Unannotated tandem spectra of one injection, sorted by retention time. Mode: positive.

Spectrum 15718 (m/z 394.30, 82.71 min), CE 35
picco 151.9415: 69
picco 174.9518: 84
picco 180.1729: 72
picco 219.2216: 70
picco 235.2689: 96
picco 257.2051: 158
picco 271.0671: 73
picco 277.1378: 191
picco 281.8464: 42
picco 304.2125: 111
picco 305.0673: 40
picco 313.2333: 213
picco 319.9031: 72
picco 335.2537: 118
picco 340.8382: 162
picco 344.3024: 192
picco 345.2141: 81
picco 358.1506: 245
picco 365.9386: 89
picco 376.2827: 432
picco 377.2891: 1000
picco 384.1596: 121

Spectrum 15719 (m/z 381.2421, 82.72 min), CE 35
picco 236.2381: 28
picco 291.0027: 68
picco 293.2635: 23
picco 311.2722: 31
picco 325.7598: 24
picco 335.1985: 24
picco 337.3677: 32
picco 339.8734: 37
picco 351.2254: 25
picco 363.3131: 1000
picco 364.4192: 70
picco 365.3334: 22

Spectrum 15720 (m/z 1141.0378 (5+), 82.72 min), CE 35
picco 1123.2588: 198
picco 1238.8914: 207
picco 1267.3607: 82
picco 1367.0302: 257
picco 1809.6018: 91
picco 1850.5125: 129
picco 1882.3591: 101
picco 1905.9213: 91
picco 1925.5930: 269
picco 1958.7030: 1000
picco 1965.0529: 100
picco 1970.3517: 180
picco 1971.4459: 217
picco 1974.6783: 138
picco 1978.7180: 123
picco 1980.2826: 200
picco 1984.1788: 201
picco 1986.6755: 88
picco 1990.3655: 944
picco 1991.4304: 298
picco 1997.0333: 524
picco 1998.1506: 116

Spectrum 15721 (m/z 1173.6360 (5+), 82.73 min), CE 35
picco 1686.3733: 71
picco 1856.1527: 115
picco 1887.7219: 47
picco 1890.7189: 182
picco 1921.1179: 409
picco 1924.1544: 50
picco 1926.9987: 86
picco 1946.2281: 324
picco 1947.6217: 72
picco 1949.7424: 74
picco 1954.8617: 156
picco 1957.5964: 1000
picco 1966.5139: 109
picco 1968.4236: 78
picco 1969.7216: 57
picco 1972.0721: 50
picco 1975.6503: 89
picco 1981.0676: 367
picco 1982.4742: 115
picco 1983.5198: 188
picco 1991.2468: 58
picco 1999.1659: 128

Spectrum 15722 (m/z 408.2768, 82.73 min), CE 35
picco 134.8679: 141
picco 175.1127: 232
picco 197.0533: 123
picco 201.1212: 129
picco 204.1036: 116
picco 204.9844: 164
picco 226.1419: 123
picco 227.1522: 104
picco 249.0488: 123
picco 259.9435: 89
picco 323.3864: 443
picco 327.3448: 116
picco 337.3989: 110
picco 341.3593: 903
picco 343.1377: 99
picco 362.3686: 94
picco 367.3252: 95
picco 368.7765: 113
picco 373.3571: 193
picco 380.1842: 170
picco 390.4320: 1000
picco 391.2658: 332

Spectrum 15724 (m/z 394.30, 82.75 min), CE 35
picco 168.8935: 232
picco 182.9680: 90
picco 186.0821: 96
picco 256.9867: 131
picco 260.0562: 107
picco 271.7577: 172
picco 296.2074: 130
picco 304.2310: 113
picco 327.2448: 109
picco 341.3525: 1000
picco 358.3963: 323
picco 359.0237: 81
picco 366.3206: 50
picco 376.1154: 706
picco 377.2570: 219

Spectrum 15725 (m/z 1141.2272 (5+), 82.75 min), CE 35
picco 1238.7002: 67
picco 1873.3035: 188
picco 1901.4857: 84
picco 1912.2815: 80
picco 1924.5471: 78
picco 1937.7506: 640
picco 1941.1696: 514
picco 1952.0135: 60
picco 1953.3661: 122
picco 1958.1497: 354
picco 1960.3405: 154
picco 1964.3313: 138
picco 1966.7152: 249
picco 1968.8739: 362
picco 1971.2932: 234
picco 1977.3812: 755
picco 1978.2659: 77
picco 1982.8226: 1000
picco 1985.2750: 196
picco 1986.2697: 55
picco 1988.4525: 188
picco 1994.8365: 69

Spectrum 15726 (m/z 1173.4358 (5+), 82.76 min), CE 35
picco 1353.1582: 108
picco 1869.8612: 1000
picco 1878.7054: 99
picco 1892.6565: 244
picco 1909.3134: 241
picco 1920.6974: 187
picco 1941.1017: 601
picco 1942.0881: 157
picco 1950.4680: 339
picco 1951.8513: 615
picco 1957.2328: 115
picco 1972.6853: 196
picco 1974.6874: 158
picco 1977.5502: 100
picco 1978.6833: 663
picco 1981.9657: 224
picco 1982.9957: 271
picco 1989.6199: 156
picco 1994.0343: 520
picco 1995.4363: 514
picco 1997.4169: 284
picco 1998.3225: 145

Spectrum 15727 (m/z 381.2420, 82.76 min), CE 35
picco 220.2663: 24
picco 236.9733: 27
picco 285.2197: 24
picco 320.1344: 24
picco 333.3497: 33
picco 340.0021: 23
picco 363.3556: 1000

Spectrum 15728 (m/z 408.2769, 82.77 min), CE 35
picco 135.1253: 36
picco 172.9106: 58
picco 183.0131: 93
picco 190.9325: 157
picco 193.0676: 86
picco 214.8915: 74
picco 226.9478: 161
picco 230.1242: 69
picco 271.0026: 191
picco 341.2635: 743
picco 359.3669: 131
picco 362.2933: 54
picco 367.2692: 124
picco 372.9568: 585
picco 390.8775: 1000
picco 398.9135: 184

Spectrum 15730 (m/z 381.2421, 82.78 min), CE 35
picco 149.9890: 155
picco 181.1605: 32
picco 223.0642: 43
picco 237.1452: 116
picco 263.1463: 21
picco 273.8350: 65
picco 297.1240: 26
picco 305.7656: 84
picco 335.3583: 28
picco 353.2132: 71
picco 363.2756: 1000
picco 364.1165: 28

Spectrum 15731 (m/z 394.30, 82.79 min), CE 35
picco 173.0093: 99
picco 195.0261: 73
picco 243.1576: 79
picco 257.0569: 63
picco 296.3703: 95
picco 297.1992: 179
picco 313.0154: 148
picco 320.1441: 240
picco 323.2908: 250
picco 327.1434: 194
picco 332.3782: 122
picco 334.2640: 74
picco 341.2238: 708
picco 343.0961: 99
picco 345.3705: 619
picco 348.1442: 71
picco 357.6795: 219
picco 363.1674: 316
picco 368.2080: 202
picco 375.9700: 1000
picco 377.1262: 396
picco 379.1491: 189

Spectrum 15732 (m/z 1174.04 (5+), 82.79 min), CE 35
picco 1155.7950: 57
picco 1440.5125: 38
picco 1736.1511: 74
picco 1885.0323: 145
picco 1886.0919: 62
picco 1891.5057: 308
picco 1909.6721: 192
picco 1927.6854: 47
picco 1954.6632: 116
picco 1959.0380: 336
picco 1963.4008: 200
picco 1966.8254: 36
picco 1967.6505: 38
picco 1969.9729: 1000
picco 1976.3431: 63
picco 1977.9143: 53
picco 1979.6418: 790
picco 1986.3649: 265
picco 1992.2723: 44
picco 1994.5822: 57
picco 1995.8014: 351
picco 1998.1925: 92

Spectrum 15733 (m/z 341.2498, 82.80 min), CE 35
picco 176.8898: 22
picco 294.3084: 26
picco 312.1507: 49
picco 325.2272: 1000
picco 326.1594: 34

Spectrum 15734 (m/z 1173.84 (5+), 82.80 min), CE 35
picco 992.9946: 90
picco 1407.5732: 223
picco 1807.7668: 86
picco 1911.8412: 166
picco 1942.0717: 65
picco 1943.9265: 78
picco 1948.7571: 99
picco 1950.8954: 158
picco 1952.7245: 93
picco 1957.6140: 719
picco 1958.6122: 70
picco 1962.8707: 324
picco 1970.0441: 112
picco 1971.2117: 81
picco 1973.3229: 93
picco 1974.0826: 1000
picco 1977.9244: 375
picco 1978.9789: 67
picco 1983.5564: 307
picco 1985.8728: 265
picco 1987.9539: 147
picco 1988.8967: 165

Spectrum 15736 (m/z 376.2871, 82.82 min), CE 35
picco 155.1545: 93
picco 173.1498: 29
picco 209.0797: 54
picco 223.2224: 36
picco 225.1050: 28
picco 242.8964: 24
picco 285.2197: 38
picco 287.2646: 28
picco 295.3044: 27
picco 301.9270: 52
picco 304.9526: 29
picco 326.3123: 61
picco 327.0235: 51
picco 327.6741: 55
picco 332.2934: 29
picco 334.9601: 45
picco 339.9637: 32
picco 341.3056: 1000
picco 344.9343: 31
picco 357.3956: 39
picco 358.8871: 624
picco 366.7480: 33

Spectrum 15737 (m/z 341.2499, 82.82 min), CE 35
picco 149.0743: 20
picco 253.1427: 27
picco 259.2269: 23
picco 307.1584: 99
picco 324.1671: 27
picco 325.2098: 1000

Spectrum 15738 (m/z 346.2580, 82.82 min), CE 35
picco 111.9487: 165
picco 148.8598: 189
picco 175.0655: 84
picco 184.0242: 78
picco 193.1585: 247
picco 196.9498: 225
picco 216.9162: 227
picco 237.0737: 140
picco 239.1826: 88
picco 251.2248: 625
picco 253.1052: 532
picco 264.3293: 88
picco 264.9601: 85
picco 275.3078: 491
picco 288.3427: 87
picco 293.2456: 908
picco 310.2024: 435
picco 311.2387: 307
picco 315.1928: 90
picco 327.9767: 785
picco 328.9223: 1000
picco 337.1677: 148

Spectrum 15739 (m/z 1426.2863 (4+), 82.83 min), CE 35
picco 1812.2841: 172
picco 1835.7633: 94
picco 1861.2328: 217
picco 1867.8812: 490
picco 1872.3295: 1000
picco 1874.1193: 165
picco 1892.4532: 215
picco 1895.5681: 97
picco 1923.8346: 108
picco 1932.1058: 129
picco 1949.3269: 239
picco 1952.1726: 322
picco 1957.0782: 100
picco 1961.6337: 144
picco 1963.3170: 97
picco 1980.5725: 152
picco 1984.0802: 83
picco 1990.2223: 105
picco 1993.2620: 240
picco 1995.1951: 722
picco 1996.8160: 96
picco 1998.1243: 269

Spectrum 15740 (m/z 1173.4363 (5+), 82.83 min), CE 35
picco 1126.1985: 113
picco 1155.7183: 92
picco 1407.2955: 69
picco 1743.0760: 85
picco 1874.8943: 99
picco 1892.1155: 82
picco 1913.9637: 421
picco 1934.4052: 108
picco 1937.6947: 136
picco 1941.9540: 281
picco 1950.5963: 497
picco 1953.8655: 1000
picco 1956.3649: 81
picco 1963.4011: 238
picco 1965.7601: 70
picco 1970.6144: 75
picco 1973.9764: 163
picco 1981.8019: 98
picco 1983.8351: 810
picco 1989.3824: 306
picco 1993.7223: 215
picco 1995.9073: 77

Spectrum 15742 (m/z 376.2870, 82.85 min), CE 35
picco 135.1188: 34
picco 139.0835: 40
picco 308.9434: 35
picco 316.1682: 80
picco 321.9278: 34
picco 329.4042: 96
picco 334.9702: 56
picco 340.7372: 73
picco 341.4180: 1000
picco 344.9402: 59
picco 357.9767: 264
picco 358.9456: 654
picco 361.3951: 21
picco 367.1571: 41

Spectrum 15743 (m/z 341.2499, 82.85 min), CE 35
picco 247.1765: 35
picco 294.0877: 26
picco 297.1969: 20
picco 307.3605: 26
picco 325.2198: 1000

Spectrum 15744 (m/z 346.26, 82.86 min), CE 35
picco 151.0208: 97
picco 167.1062: 116
picco 176.9937: 72
picco 191.2198: 93
picco 193.1660: 81
picco 211.1630: 119
picco 215.1950: 92
picco 225.1784: 128
picco 241.1395: 147
picco 251.2645: 126
picco 269.0263: 84
picco 275.2636: 386
picco 279.2957: 265
picco 281.6998: 110
picco 284.8616: 94
picco 293.2424: 163
picco 296.9687: 86
picco 310.1383: 270
picco 310.9446: 337
picco 328.3064: 1000
picco 329.2741: 462
picco 334.1043: 68

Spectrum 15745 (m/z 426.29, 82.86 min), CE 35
picco 226.1442: 420
picco 262.0472: 304
picco 316.2115: 416
picco 329.3899: 252
picco 345.1666: 418
picco 363.2815: 406
picco 367.2183: 304
picco 381.0912: 170
picco 390.7209: 167
picco 403.9828: 761
picco 407.3913: 377
picco 408.3556: 1000
picco 409.2420: 351

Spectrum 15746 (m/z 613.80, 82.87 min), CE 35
picco 174.0437: 189
picco 271.1127: 481
picco 357.1530: 219
picco 368.1349: 228
picco 371.2383: 357
picco 409.2913: 436
picco 413.9668: 909
picco 434.6912: 376
picco 437.0975: 536
picco 446.0988: 374
picco 465.3671: 161
picco 507.0256: 161
picco 513.0260: 696
picco 528.4990: 249
picco 533.9036: 802
picco 537.5966: 565
picco 553.1054: 262
picco 567.4589: 175
picco 569.5510: 993
picco 577.0624: 712
picco 595.3934: 1000
picco 596.5013: 290

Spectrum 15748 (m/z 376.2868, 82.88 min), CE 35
picco 161.0607: 25
picco 247.2851: 29
picco 279.0388: 28
picco 282.2902: 61
picco 293.1478: 49
picco 327.3467: 91
picco 341.2551: 1000
picco 347.8456: 62
picco 355.8086: 30
picco 357.2033: 39
picco 358.7746: 820
picco 359.4089: 166
picco 368.3487: 64

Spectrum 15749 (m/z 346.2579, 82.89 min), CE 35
picco 155.0965: 118
picco 178.9945: 223
picco 180.7978: 90
picco 194.9684: 197
picco 197.1196: 145
picco 204.9765: 152
picco 207.1149: 88
picco 209.1570: 76
picco 211.0042: 71
picco 222.1198: 206
picco 227.0434: 71
picco 229.2903: 260
picco 235.2251: 76
picco 250.9413: 143
picco 253.1996: 294
picco 262.2175: 196
picco 277.0147: 79
picco 279.3174: 957
picco 286.1141: 282
picco 295.1945: 159
picco 328.3146: 1000
picco 329.2361: 124

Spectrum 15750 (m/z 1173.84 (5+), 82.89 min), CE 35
picco 1407.5944: 180
picco 1807.9865: 167
picco 1844.1532: 266
picco 1889.7556: 178
picco 1894.6179: 453
picco 1903.6127: 658
picco 1931.3717: 330
picco 1933.0402: 846
picco 1939.4523: 289
picco 1953.5695: 517
picco 1957.6239: 169
picco 1963.5919: 408
picco 1968.5875: 174
picco 1969.7618: 473
picco 1973.8595: 1000
picco 1984.7616: 402
picco 1987.5803: 671
picco 1988.7385: 258
picco 1990.1874: 242
picco 1991.7361: 211
picco 1993.8806: 174
picco 1994.8114: 194

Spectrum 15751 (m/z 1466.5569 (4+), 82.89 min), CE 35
picco 1834.4846: 144
picco 1893.9972: 174
picco 1915.9860: 42
picco 1924.7789: 86
picco 1930.8705: 213
picco 1939.4308: 174
picco 1956.3152: 117
picco 1961.4235: 202
picco 1962.5623: 150
picco 1963.8020: 107
picco 1968.5076: 481
picco 1972.1100: 68
picco 1973.5944: 291
picco 1974.2950: 40
picco 1978.4011: 175
picco 1980.2386: 71
picco 1981.5857: 985
picco 1988.3607: 37
picco 1990.1097: 1000
picco 1990.7877: 58
picco 1996.3323: 290
picco 1997.8422: 344

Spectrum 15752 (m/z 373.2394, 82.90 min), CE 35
picco 156.9650: 121
picco 172.9054: 32
picco 175.0534: 63
picco 178.8740: 43
picco 199.0937: 50
picco 223.1750: 42
picco 227.0721: 23
picco 259.1143: 62
picco 264.9774: 56
picco 273.0781: 32
picco 279.3058: 633
picco 280.9573: 45
picco 283.2516: 34
picco 294.0333: 45
picco 297.0714: 97
picco 337.0348: 56
picco 355.2790: 1000
picco 356.6597: 53
picco 363.7422: 102

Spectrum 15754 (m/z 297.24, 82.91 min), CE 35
picco 134.8563: 25
picco 139.0673: 51
picco 152.9796: 22
picco 155.0861: 27
picco 172.8510: 31
picco 183.1479: 26
picco 197.0651: 40
picco 209.2316: 24
picco 211.1062: 34
picco 213.2693: 22
picco 219.1201: 27
picco 225.1673: 22
picco 237.2022: 60
picco 238.0873: 30
picco 239.1137: 99
picco 243.1064: 44
picco 252.8445: 44
picco 261.1713: 80
picco 279.3071: 1000
picco 288.0134: 84

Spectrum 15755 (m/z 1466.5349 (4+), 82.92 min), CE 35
picco 1750.2776: 47
picco 1830.8132: 154
picco 1860.8127: 178
picco 1863.1547: 177
picco 1865.9318: 106
picco 1880.8459: 79
picco 1885.4714: 95
picco 1896.8986: 100
picco 1922.9313: 59
picco 1924.5037: 245
picco 1934.4945: 46
picco 1948.0242: 45
picco 1950.2328: 97
picco 1954.5671: 94
picco 1957.1998: 91
picco 1976.7611: 281
picco 1985.9840: 56
picco 1988.9354: 104
picco 1991.2606: 110
picco 1992.1917: 104
picco 1996.7045: 1000
picco 1997.9579: 862

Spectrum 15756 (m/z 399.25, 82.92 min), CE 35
picco 187.2324: 43
picco 191.1565: 83
picco 200.1152: 74
picco 240.9290: 153
picco 243.0027: 59
picco 254.0390: 216
picco 255.1584: 205
picco 257.1145: 45
picco 267.0895: 139
picco 268.8217: 169
picco 277.2277: 63
picco 283.2339: 93
picco 297.2905: 311
picco 305.2438: 55
picco 311.1554: 229
picco 325.0605: 50
picco 329.4065: 84
picco 349.0494: 52
picco 355.3803: 66
picco 363.2761: 123
picco 381.3647: 1000
picco 382.2721: 180

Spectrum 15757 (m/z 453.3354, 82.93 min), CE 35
picco 149.1219: 42
picco 200.9932: 115
picco 203.1138: 75
picco 239.2224: 38
picco 245.2128: 113
picco 247.1669: 33
picco 273.3321: 75
picco 299.2891: 49
picco 363.9094: 156
picco 372.1856: 47
picco 379.9679: 32
picco 389.4595: 86
picco 395.0305: 72
picco 405.3407: 52
picco 407.4158: 848
picco 409.3146: 212
picco 415.2990: 67
picco 417.4251: 94
picco 423.4618: 65
picco 425.3565: 55
picco 435.3181: 1000
picco 436.1865: 48

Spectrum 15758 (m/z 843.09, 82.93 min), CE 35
picco 335.3727: 122
picco 387.3667: 1000
picco 408.3652: 350
picco 446.0309: 526
picco 466.8165: 582
picco 579.5556: 144
picco 693.1935: 144
picco 723.7948: 143
picco 744.5612: 317
picco 782.7551: 231
picco 824.7206: 221

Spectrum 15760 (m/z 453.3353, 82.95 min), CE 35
picco 145.0737: 65
picco 167.0144: 67
picco 175.1003: 33
picco 203.1315: 26
picco 214.9333: 38
picco 243.8937: 84
picco 253.9590: 25
picco 267.2549: 38
picco 273.1712: 136
picco 275.2822: 34
picco 301.2951: 28
picco 311.3485: 46
picco 327.3969: 104
picco 389.4652: 111
picco 395.2893: 51
picco 397.1896: 37
picco 399.2295: 24
picco 407.3340: 1000
picco 407.9644: 29
picco 409.4743: 48
picco 417.3200: 94
picco 435.4213: 682

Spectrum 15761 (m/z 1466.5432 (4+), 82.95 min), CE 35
picco 1823.3217: 211
picco 1899.3951: 155
picco 1908.3939: 123
picco 1922.6102: 363
picco 1923.7037: 610
picco 1930.7604: 281
picco 1947.6106: 511
picco 1949.0294: 1000
picco 1967.9094: 181
picco 1969.2913: 308
picco 1971.7479: 195
picco 1973.7092: 194
picco 1976.5970: 842
picco 1977.7911: 481
picco 1980.6047: 388
picco 1982.1565: 132
picco 1983.1508: 210
picco 1988.0515: 355
picco 1992.6292: 362
picco 1993.6661: 555
picco 1997.4576: 200
picco 1999.0608: 481

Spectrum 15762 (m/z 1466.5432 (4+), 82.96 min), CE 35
picco 1319.0061: 24
picco 1821.2018: 89
picco 1873.7009: 38
picco 1894.1671: 42
picco 1902.6194: 35
picco 1910.5797: 377
picco 1926.7751: 38
picco 1932.8676: 69
picco 1936.6697: 27
picco 1950.5403: 54
picco 1957.5104: 61
picco 1965.8441: 78
picco 1969.5714: 47
picco 1971.4730: 31
picco 1977.2947: 1000
picco 1979.7074: 28
picco 1981.5001: 27
picco 1984.1989: 44
picco 1987.4480: 65
picco 1989.8123: 31
picco 1992.1222: 58
picco 1993.7313: 24

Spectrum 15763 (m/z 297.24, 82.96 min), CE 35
picco 120.9665: 33
picco 135.0040: 57
picco 136.9632: 22
picco 154.9654: 36
picco 169.0620: 49
picco 183.0063: 23
picco 187.0120: 24
picco 197.0894: 60
picco 199.1937: 33
picco 209.1726: 24
picco 210.9444: 44
picco 216.8081: 23
picco 219.1384: 30
picco 221.2005: 35
picco 225.0313: 60
picco 239.1008: 148
picco 242.9630: 42
picco 251.0168: 49
picco 255.1357: 96
picco 261.2808: 78
picco 279.2336: 1000
picco 288.0228: 24

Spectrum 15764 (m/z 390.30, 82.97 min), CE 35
picco 341.2316: 1000
picco 354.9800: 27
picco 358.8588: 31
picco 373.1566: 28

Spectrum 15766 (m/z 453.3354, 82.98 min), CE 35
picco 175.2029: 73
picco 203.0895: 47
picco 215.2661: 38
picco 227.1116: 36
picco 232.9947: 41
picco 247.3106: 65
picco 253.2205: 50
picco 271.1297: 40
picco 273.1648: 115
picco 297.3463: 39
picco 311.3448: 58
picco 326.2018: 47
picco 327.2449: 43
picco 389.2636: 116
picco 394.6941: 64
picco 407.3868: 1000
picco 409.4486: 112
picco 415.1972: 126
picco 418.0699: 39
picco 423.4043: 171
picco 434.8517: 173
picco 435.4914: 882

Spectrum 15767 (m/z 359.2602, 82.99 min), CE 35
picco 170.9767: 27
picco 186.9781: 37
picco 215.0374: 25
picco 251.2472: 232
picco 265.2090: 56
picco 269.1200: 42
picco 328.0519: 24
picco 341.3664: 1000

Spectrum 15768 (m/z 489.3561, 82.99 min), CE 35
picco 221.0598: 71
picco 234.9959: 72
picco 256.3068: 45
picco 276.8310: 63
picco 287.0479: 88
picco 289.2021: 118
picco 309.1117: 112
picco 324.2273: 75
picco 357.3127: 37
picco 364.2422: 36
picco 367.1404: 62
picco 368.0604: 48
picco 369.1483: 136
picco 399.2533: 325
picco 407.0555: 112
picco 437.0429: 36
picco 442.9828: 92
picco 445.7876: 394
picco 447.5359: 53
picco 453.9530: 231
picco 471.1251: 1000
picco 472.2496: 194

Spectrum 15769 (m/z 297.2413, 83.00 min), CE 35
picco 139.0078: 20
picco 153.1060: 42
picco 179.0660: 65
picco 183.1812: 43
picco 197.1584: 40
picco 205.1530: 23
picco 225.2104: 55
picco 233.1365: 56
picco 237.2906: 31
picco 239.2466: 82
picco 243.1464: 75
picco 251.1431: 32
picco 255.2524: 43
picco 256.1645: 46
picco 261.1879: 128
picco 279.2153: 1000
picco 288.3101: 98

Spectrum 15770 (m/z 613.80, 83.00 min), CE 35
picco 188.8960: 71
picco 234.7746: 56
picco 309.0218: 71
picco 313.3521: 42
picco 331.1985: 97
picco 355.2532: 83
picco 361.2708: 58
picco 415.2217: 125
picco 424.4106: 101
picco 425.0610: 96
picco 433.4166: 61
picco 442.3972: 107
picco 443.2094: 126
picco 481.6776: 48
picco 487.0555: 75
picco 501.7846: 63
picco 510.1649: 42
picco 511.3952: 46
picco 541.9794: 121
picco 569.0327: 80
picco 595.3571: 1000
picco 596.3408: 604

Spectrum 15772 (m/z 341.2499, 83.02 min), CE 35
picco 146.9749: 27
picco 323.2832: 1000

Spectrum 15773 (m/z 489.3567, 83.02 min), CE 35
picco 207.1539: 163
picco 238.0952: 134
picco 249.2624: 165
picco 267.2987: 148
picco 283.2159: 132
picco 323.3551: 219
picco 338.2039: 174
picco 355.1508: 122
picco 361.3206: 122
picco 369.1758: 248
picco 379.0402: 163
picco 399.2256: 228
picco 404.4819: 184
picco 415.4050: 151
picco 422.0482: 193
picco 440.1119: 344
picco 443.0485: 339
picco 453.1685: 323
picco 465.7007: 486
picco 470.3420: 202
picco 471.3174: 1000
picco 472.7433: 207

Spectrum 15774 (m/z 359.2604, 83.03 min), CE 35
picco 218.9632: 27
picco 233.2425: 23
picco 251.3013: 188
picco 312.9898: 21
picco 315.1967: 27
picco 323.1664: 73
picco 340.7252: 124
picco 341.3973: 1000

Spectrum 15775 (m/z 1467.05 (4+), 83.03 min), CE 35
picco 1859.0216: 256
picco 1877.0253: 138
picco 1878.9221: 152
picco 1885.6881: 91
picco 1886.6649: 95
picco 1924.0946: 469
picco 1940.1609: 489
picco 1942.0251: 757
picco 1963.9930: 222
picco 1964.6100: 144
picco 1967.7091: 174
picco 1968.7693: 140
picco 1974.8883: 94
picco 1979.6213: 1000
picco 1980.7083: 156
picco 1983.5192: 371
picco 1984.4811: 117
picco 1987.4880: 221
picco 1990.6656: 273
picco 1991.6156: 90
picco 1996.4869: 603
picco 1999.5135: 290

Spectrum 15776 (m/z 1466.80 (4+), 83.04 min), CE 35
picco 1842.1954: 247
picco 1869.3268: 65
picco 1876.5509: 62
picco 1923.3323: 193
picco 1926.3054: 123
picco 1927.0316: 101
picco 1941.3302: 89
picco 1947.2941: 226
picco 1948.8883: 406
picco 1954.2704: 252
picco 1958.3370: 103
picco 1959.8884: 92
picco 1961.2878: 349
picco 1964.8541: 92
picco 1968.4708: 301
picco 1970.2877: 99
picco 1978.2797: 233
picco 1980.0194: 138
picco 1990.8187: 1000
picco 1992.1630: 53
picco 1994.8406: 103
picco 1998.5911: 77

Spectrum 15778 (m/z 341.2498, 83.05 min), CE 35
picco 149.1124: 21
picco 247.2745: 45
picco 305.3082: 28
picco 323.3002: 1000

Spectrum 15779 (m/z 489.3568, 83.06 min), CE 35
picco 175.0354: 75
picco 270.1567: 96
picco 299.1527: 72
picco 314.1281: 95
picco 337.4146: 93
picco 369.2400: 79
picco 372.4096: 181
picco 373.4272: 106
picco 377.3451: 75
picco 381.0952: 203
picco 391.4342: 110
picco 415.2713: 267
picco 422.2917: 302
picco 440.0808: 163
picco 443.4281: 158
picco 444.7556: 99
picco 453.2512: 235
picco 453.9044: 93
picco 461.3817: 107
picco 471.3501: 1000
picco 472.3453: 377
picco 482.0910: 173

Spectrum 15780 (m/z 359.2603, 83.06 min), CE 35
picco 251.2193: 345
picco 265.2269: 68
picco 315.1421: 60
picco 323.6660: 85
picco 341.2053: 1000

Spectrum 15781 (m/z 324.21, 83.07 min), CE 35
picco 212.2091: 31
picco 268.2196: 1000
picco 306.3187: 25

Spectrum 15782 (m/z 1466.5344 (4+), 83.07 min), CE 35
picco 1886.1515: 109
picco 1919.9362: 60
picco 1925.2395: 87
picco 1929.3680: 141
picco 1936.1379: 43
picco 1940.9637: 53
picco 1943.2820: 51
picco 1949.6417: 46
picco 1951.2479: 51
picco 1956.5812: 1000
picco 1964.8655: 135
picco 1969.2112: 31
picco 1972.7448: 214
picco 1973.7133: 115
picco 1976.8566: 102
picco 1981.7472: 97
picco 1982.5935: 444
picco 1985.6555: 137
picco 1990.1179: 97
picco 1992.5511: 47
picco 1993.2620: 52
picco 1994.5354: 102

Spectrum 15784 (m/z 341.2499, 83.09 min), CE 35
picco 146.9751: 26
picco 247.1666: 54
picco 305.3268: 22
picco 323.2506: 1000

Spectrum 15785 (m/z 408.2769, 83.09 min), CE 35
picco 170.9479: 97
picco 213.0369: 90
picco 221.1118: 71
picco 247.2365: 147
picco 254.2823: 116
picco 284.8635: 134
picco 288.0858: 273
picco 309.1128: 77
picco 313.1358: 347
picco 323.2128: 134
picco 341.1740: 129
picco 355.0828: 142
picco 359.1703: 116
picco 372.0651: 161
picco 373.1155: 1000
picco 390.0922: 994
picco 391.1269: 665

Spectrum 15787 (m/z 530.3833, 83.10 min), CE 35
picco 226.2599: 447
picco 255.1644: 418
picco 290.2300: 375
picco 309.3691: 180
picco 330.0830: 110
picco 341.2285: 356
picco 365.2646: 180
picco 401.1669: 348
picco 480.1280: 305
picco 481.3763: 1000
picco 501.4294: 250
picco 502.7900: 225
picco 512.4611: 700
picco 513.4501: 371
picco 520.6852: 722

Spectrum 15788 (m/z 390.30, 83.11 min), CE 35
picco 341.3187: 1000
picco 359.0384: 31
picco 381.1065: 32

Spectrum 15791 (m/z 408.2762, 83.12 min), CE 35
picco 143.0399: 102
picco 185.1033: 104
picco 220.1851: 103
picco 225.1250: 111
picco 229.1239: 85
picco 233.2154: 100
picco 242.9408: 291
picco 245.1972: 149
picco 255.7729: 118
picco 258.2274: 81
picco 264.2616: 99
picco 281.2311: 113
picco 323.2606: 208
picco 332.2450: 286
picco 341.2683: 751
picco 348.1133: 331
picco 357.2930: 93
picco 372.9318: 170
picco 377.4205: 246
picco 379.2825: 157
picco 390.2244: 1000
picco 391.0236: 103

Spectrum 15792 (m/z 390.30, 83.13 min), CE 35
picco 341.2862: 1000
picco 355.1143: 30
picco 359.1000: 39
picco 372.2340: 36

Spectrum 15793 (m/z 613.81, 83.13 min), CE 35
picco 281.2782: 136
picco 338.2659: 72
picco 341.3109: 153
picco 373.0824: 69
picco 395.3090: 165
picco 421.2994: 294
picco 430.9681: 86
picco 440.3768: 124
picco 463.5375: 122
picco 529.1699: 99
picco 549.5098: 127
picco 550.8580: 81
picco 556.2413: 79
picco 557.3969: 142
picco 569.6855: 72
picco 570.5235: 171
picco 571.9537: 104
picco 578.6703: 84
picco 587.2159: 273
picco 595.2252: 561
picco 596.3257: 1000
picco 597.1798: 282

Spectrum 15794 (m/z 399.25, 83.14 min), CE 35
picco 215.1225: 58
picco 227.1168: 66
picco 241.1599: 90
picco 255.2983: 82
picco 270.1015: 82
picco 283.2213: 189
picco 285.3273: 62
picco 289.2104: 122
picco 297.1903: 278
picco 299.2847: 117
picco 310.3546: 66
picco 311.3149: 354
picco 325.3601: 96
picco 327.1985: 88
picco 339.2712: 53
picco 353.3526: 131
picco 358.0524: 91
picco 363.3057: 243
picco 380.7036: 267
picco 381.3687: 1000
picco 385.3159: 77
picco 390.2674: 67

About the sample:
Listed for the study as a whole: food metagenome, blank sample
Instrument: LTQ-FT (Thermo Fisher Scientific)
This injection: organism: food metagenome; food: Honey
Data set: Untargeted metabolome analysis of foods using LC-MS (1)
